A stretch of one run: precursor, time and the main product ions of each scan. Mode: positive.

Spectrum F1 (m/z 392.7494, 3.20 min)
mass/charge: 89.0590 133.0848 144.0767 155.0983 166.0886 177.1114 199.1243 221.1359 243.1528 384.2353
Relative intensity: 100 93 14 28 14 59 33 36 12 25

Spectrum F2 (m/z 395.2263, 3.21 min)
mass/charge: 89.0583 102.0686 133.0848 144.0757 155.0991 166.0886 177.1104 188.1027 199.1237 221.1435
Relative intensity: 100 8 65 21 11 30 50 22 10 13

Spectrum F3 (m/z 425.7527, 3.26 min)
mass/charge: 89.0592 133.0847 177.1124 188.1012 210.1149 232.1301 254.1430 406.2440 417.2422 417.7422
Relative intensity: 100 72 29 42 64 23 16 20 43 18

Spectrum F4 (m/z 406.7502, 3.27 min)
mass/charge: 80.0538 89.0600 102.0679 124.0795 133.0847 146.0925 155.0995 177.1092 199.1238 221.1373
Relative intensity: 10 63 19 10 100 10 24 28 16 15

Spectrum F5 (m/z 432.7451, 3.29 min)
mass/charge: 79.0726 89.0596 91.0595 133.0871 144.0798 173.0806 195.0899 232.1270 233.0677 425.2277
Relative intensity: 45 98 52 86 43 43 62 69 48 100

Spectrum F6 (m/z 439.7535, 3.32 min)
mass/charge: 89.0596 133.0853 144.0764 155.1004 166.0904 177.1090 188.1002 221.1384 265.1594 437.2531
Relative intensity: 100 52 19 10 28 37 29 11 10 11

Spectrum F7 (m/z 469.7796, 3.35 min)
mass/charge: 89.0592 133.0851 144.0774 166.0897 177.1114 188.1038 210.1138 232.1282 461.2653 461.7651
Relative intensity: 67 100 28 35 45 35 34 41 77 39

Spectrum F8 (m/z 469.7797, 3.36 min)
mass/charge: 89.0597 133.0852 166.0894 177.1113 188.1026 210.1151 254.1432 458.7864 461.2671 461.7698
Relative intensity: 100 87 48 38 56 52 34 41 89 63

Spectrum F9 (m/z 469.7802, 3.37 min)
mass/charge: 89.0591 133.0850 144.0777 166.0875 177.1137 188.1031 210.1183 243.1469 458.7904 461.2601
Relative intensity: 100 89 29 25 56 27 29 24 25 56

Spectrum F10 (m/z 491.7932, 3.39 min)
mass/charge: 89.0592 133.0850 166.0886 177.1102 188.1025 210.1154 232.1283 480.7967 483.2833 483.7816
Relative intensity: 100 73 35 33 16 47 27 16 48 31

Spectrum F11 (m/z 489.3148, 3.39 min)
mass/charge: 89.0588 133.0856 144.0757 177.1118 188.1011 254.1435 480.7991 483.2818 483.7828 487.2602
Relative intensity: 100 74 21 35 25 34 25 51 21 24

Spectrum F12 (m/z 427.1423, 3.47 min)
mass/charge: 156.0101 195.0347 225.1094 229.0459 233.0424 234.0529 251.0546 269.0674 270.0749 427.1452
Relative intensity: 7 7 6 12 12 9 39 100 22 55

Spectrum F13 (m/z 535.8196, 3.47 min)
mass/charge: 89.0601 133.0847 177.1109 188.1019 210.1147 232.1312 525.3387 527.3070 527.8030 535.8167
Relative intensity: 60 100 32 38 17 26 22 58 29 54

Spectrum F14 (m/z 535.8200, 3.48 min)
mass/charge: 89.0605 133.0831 177.1096 188.1032 210.1167 221.1380 232.1277 527.3073 527.8218 535.8244
Relative intensity: 86 75 38 22 27 21 29 100 26 44

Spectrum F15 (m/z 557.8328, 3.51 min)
mass/charge: 89.0586 133.0841 177.1110 232.1311 254.1433 546.8431 547.3426 549.3180 549.8237 557.8304
Relative intensity: 60 84 55 30 30 32 32 100 65 95

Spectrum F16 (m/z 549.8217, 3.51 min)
mass/charge: 87.0422 89.0589 133.0848 144.0746 166.0904 177.1125 188.1028 199.1238 221.1361 232.1302
Relative intensity: 11 67 100 15 10 41 17 11 10 14

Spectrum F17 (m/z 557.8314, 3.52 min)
mass/charge: 89.0595 133.0852 166.0885 177.1103 210.1155 232.1251 546.8463 547.3442 549.3175 557.8306
Relative intensity: 100 66 24 33 28 25 24 33 43 54

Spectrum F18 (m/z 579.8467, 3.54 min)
mass/charge: 89.0588 133.0840 177.1116 221.1394 569.3560 571.3344 571.8379 572.3335 577.3647 579.8440
Relative intensity: 53 61 42 23 37 74 33 26 30 100

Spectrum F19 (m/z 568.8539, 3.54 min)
mass/charge: 89.0597 133.0845 134.0867 177.1110 199.1232 210.1181 221.1398 232.1288 283.1771 567.3057
Relative intensity: 100 95 13 76 18 24 24 20 16 28

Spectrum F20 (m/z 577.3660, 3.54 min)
mass/charge: 89.0596 133.0862 144.0777 177.1101 221.1374 568.8553 569.3561 571.3251 571.8335 577.3705
Relative intensity: 84 100 29 44 37 74 34 39 42 55

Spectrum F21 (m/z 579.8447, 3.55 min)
mass/charge: 89.0596 133.0833 177.1121 221.1366 232.1283 569.3605 571.3298 571.8323 577.3716 579.8473
Relative intensity: 43 68 43 27 23 32 62 33 21 100

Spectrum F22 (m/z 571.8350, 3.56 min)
mass/charge: 89.0584 133.0862 144.0765 166.0884 175.0944 177.1116 188.1009 210.1144 221.1395 243.1485
Relative intensity: 91 100 15 18 17 57 15 15 27 19

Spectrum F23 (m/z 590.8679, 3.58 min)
mass/charge: 87.0415 89.0590 133.0852 177.1104 188.1037 210.1190 221.1410 243.1526 582.3676 589.3162
Relative intensity: 16 70 100 37 17 20 32 19 18 20

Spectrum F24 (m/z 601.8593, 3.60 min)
mass/charge: 80.0527 89.0585 133.0849 177.1114 199.1238 232.1294 243.1482 254.1420 593.3493 601.8622
Relative intensity: 31 100 79 53 48 34 42 36 56 82

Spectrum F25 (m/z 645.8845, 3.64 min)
mass/charge: 89.0584 133.0853 177.1089 634.8967 635.4020 637.3624 637.8740 643.4066 644.0074 645.8856
Relative intensity: 50 48 18 25 21 29 23 58 44 100

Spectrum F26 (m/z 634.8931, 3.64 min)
mass/charge: 89.0592 91.9236 133.0869 144.0766 155.0979 177.1103 221.1355 265.1639 353.2158 626.8894
Relative intensity: 100 16 62 25 33 82 21 17 22 17

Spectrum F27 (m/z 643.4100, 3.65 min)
mass/charge: 89.0590 133.0853 134.0884 177.1114 393.9711 634.8979 635.4076 637.3673 637.8824 643.4082
Relative intensity: 54 100 15 23 16 33 24 31 26 69

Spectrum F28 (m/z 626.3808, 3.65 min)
mass/charge: 89.0596 133.0854 177.1108 221.1376 243.9379 245.9354 541.0068 622.0297 623.0306 624.0348
Relative intensity: 10 13 8 7 4 4 5 6 100 38

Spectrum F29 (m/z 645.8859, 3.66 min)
mass/charge: 89.0581 133.0864 177.1081 199.1237 221.1378 634.8798 635.4066 637.3627 644.0076 645.8814
Relative intensity: 34 100 21 16 26 23 13 17 20 94

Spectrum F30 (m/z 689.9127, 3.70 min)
mass/charge: 89.0598 133.0844 177.1117 678.9224 679.4230 681.4032 682.4021 687.4187 687.9301 689.9118
Relative intensity: 15 24 25 20 12 19 11 21 17 100

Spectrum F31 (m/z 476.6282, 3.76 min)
mass/charge: 80.0556 89.0591 124.0797 133.0839 146.0922 151.0972 155.0990 168.1033 177.1102 221.1358
Relative intensity: 21 100 20 67 32 21 31 20 28 23

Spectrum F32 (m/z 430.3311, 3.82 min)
mass/charge: 143.0873 154.0891 192.1428 213.0674 243.1290 267.1904 285.1172 377.2808 412.3078 430.3329
Relative intensity: 10 8 9 9 8 10 9 9 13 100

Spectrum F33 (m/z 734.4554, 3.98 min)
mass/charge: 215.1205 259.1475 302.1119 303.1882 381.2047 438.8675 453.2585 582.1765 649.3068 734.4573
Relative intensity: 27 17 14 26 12 13 11 12 12 100

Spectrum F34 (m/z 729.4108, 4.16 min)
mass/charge: 251.0955 269.1053 275.1247 287.1154 305.1267 306.1340 499.2572 500.2625 501.2598 517.2732
Relative intensity: 5 12 4 25 36 4 100 31 5 3

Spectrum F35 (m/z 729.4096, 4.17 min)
mass/charge: 251.0979 269.1049 275.1198 287.1169 305.1273 306.1272 499.2574 500.2592 501.2612 502.2633
Relative intensity: 7 16 5 34 52 5 100 25 5 6

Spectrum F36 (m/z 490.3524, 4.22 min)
mass/charge: 161.0961 253.1902 273.2157 357.1960 412.3192 427.2477 430.3350 472.3412 487.3297 490.3563
Relative intensity: 14 13 28 13 30 13 71 15 14 100

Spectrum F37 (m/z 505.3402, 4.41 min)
mass/charge: 153.0680 227.1801 266.0595 295.0592 444.3171 461.6901 467.3250 486.3110 503.2963 505.3344
Relative intensity: 8 9 8 9 8 8 10 10 9 100

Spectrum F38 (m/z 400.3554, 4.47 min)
mass/charge: 112.9621 133.9680 215.1244 281.2350 288.9808 365.2146 366.9990 377.0026 378.0054 400.3596
Relative intensity: 7 5 6 6 6 6 15 8 9 100

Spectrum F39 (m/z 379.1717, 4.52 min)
mass/charge: 133.0821 140.9865 159.1135 163.1465 241.1423 249.1574 279.1257 319.1503 343.0321 379.1759
Relative intensity: 8 7 11 7 9 8 8 17 7 100

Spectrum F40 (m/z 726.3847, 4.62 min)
mass/charge: 150.0918 309.1250 342.1536 343.1691 416.1953 599.2805 601.2980 666.3727 724.3803 726.3860
Relative intensity: 12 11 10 13 15 21 17 12 17 100

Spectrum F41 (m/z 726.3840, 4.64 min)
mass/charge: 265.1404 417.2824 541.2892 601.2985 602.3174 690.3901 709.3944 723.4435 724.3735 726.3945
Relative intensity: 8 8 18 17 14 8 8 9 24 100

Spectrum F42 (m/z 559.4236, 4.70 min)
mass/charge: 99.0796 117.0883 175.1320 176.1346 233.1714 291.2192 452.2803 541.3928 542.4113 557.3329
Relative intensity: 35 100 48 47 34 45 33 39 45 26

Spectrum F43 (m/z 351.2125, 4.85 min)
mass/charge: 95.0849 171.1337 172.1444 199.1662 318.1918 329.1772 335.2070 342.3652 349.1925 351.2125
Relative intensity: 6 22 9 10 7 7 10 7 12 100

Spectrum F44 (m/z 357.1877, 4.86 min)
mass/charge: 98.8671 156.0939 187.0545 199.1460 227.1864 309.2280 315.6811 355.1922 355.2591 357.1858
Relative intensity: 3 3 4 4 3 4 4 4 11 100

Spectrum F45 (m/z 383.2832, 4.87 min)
mass/charge: 171.1371 172.1408 365.2553 366.2600
Relative intensity: 100 13 11 3

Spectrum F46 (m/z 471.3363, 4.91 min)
mass/charge: 89.0594 133.0843 171.1370 172.1406 453.3035 454.3112 471.3333
Relative intensity: 3 3 100 9 18 5 5

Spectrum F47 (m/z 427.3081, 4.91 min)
mass/charge: 127.1146 133.0829 171.1371 172.1393 177.1098 409.2793 410.2881 427.3078
Relative intensity: 2 3 100 14 3 17 8 3

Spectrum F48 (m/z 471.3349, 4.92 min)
mass/charge: 89.0595 133.0846 171.1369 172.1412 453.3064 454.3085 471.3318
Relative intensity: 4 3 100 10 16 5 4

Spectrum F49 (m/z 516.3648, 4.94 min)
mass/charge: 89.0590 133.0850 171.1369 172.1403 497.3329 498.3378 514.3586
Relative intensity: 4 4 100 12 19 5 24

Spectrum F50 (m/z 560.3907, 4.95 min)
mass/charge: 89.0594 133.0850 171.1371 172.1401 177.1115 541.3584 542.3611 558.3848 560.3890
Relative intensity: 6 6 100 13 3 19 6 43 3

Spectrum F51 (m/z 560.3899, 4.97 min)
mass/charge: 89.0591 133.0855 171.1370 172.1397 177.1109 303.2142 541.3587 542.3602 558.3838
Relative intensity: 5 5 100 12 3 2 18 6 39

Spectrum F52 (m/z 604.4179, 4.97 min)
mass/charge: 89.0593 133.0851 171.1370 172.1406 177.1107 585.3840 586.3880 602.4108 604.4164
Relative intensity: 6 7 100 12 2 18 6 57 3

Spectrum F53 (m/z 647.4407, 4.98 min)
mass/charge: 89.0592 133.0849 171.1372 172.1409 629.4096 630.4139 647.4412
Relative intensity: 7 8 100 10 10 4 18

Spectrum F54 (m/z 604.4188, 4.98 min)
mass/charge: 89.0595 133.0846 171.1367 172.1409 463.2524 585.3827 586.3870 602.4108 604.4209
Relative intensity: 6 6 100 12 2 18 6 56 5

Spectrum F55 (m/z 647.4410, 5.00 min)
mass/charge: 89.0592 133.0846 171.1371 172.1415 177.1113 507.2849 629.4102 630.4133 647.4412
Relative intensity: 5 7 100 10 3 2 12 4 21

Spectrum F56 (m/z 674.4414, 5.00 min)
mass/charge: 89.0596 133.0844 171.1371 172.1393 177.1104 303.2155 674.4407
Relative intensity: 6 11 100 13 6 4 5

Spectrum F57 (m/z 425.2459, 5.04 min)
mass/charge: 89.0596 109.1033 127.1122 133.0863 171.1370 172.1378 177.1117 245.1939 423.2480 425.2468
Relative intensity: 11 4 6 16 100 12 7 4 5 86

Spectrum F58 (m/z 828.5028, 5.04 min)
mass/charge: 148.9825 171.1403 172.1409 309.2604 355.2647 374.2721 683.3777 803.0830 825.5585 828.5007
Relative intensity: 3 10 7 3 7 3 3 3 6 100

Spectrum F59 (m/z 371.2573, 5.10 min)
mass/charge: 145.1001 147.1166 197.1328 199.1467 213.1633 325.2522 326.2534 335.2389 353.2473 371.2592
Relative intensity: 36 54 14 19 17 100 28 15 28 100

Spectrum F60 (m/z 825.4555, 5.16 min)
mass/charge: 239.1452 263.1631 409.2257 410.2239 437.1925 438.1953 440.2160 621.4165 633.3758 823.4272
Relative intensity: 10 9 18 15 100 50 9 10 10 11

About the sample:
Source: Homo sapiens
Mass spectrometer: maXis
Study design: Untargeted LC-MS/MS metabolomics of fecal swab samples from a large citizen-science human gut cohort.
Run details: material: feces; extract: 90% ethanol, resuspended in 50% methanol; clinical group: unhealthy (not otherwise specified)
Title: AmericanGut3K dataset
Keywords: Fecal
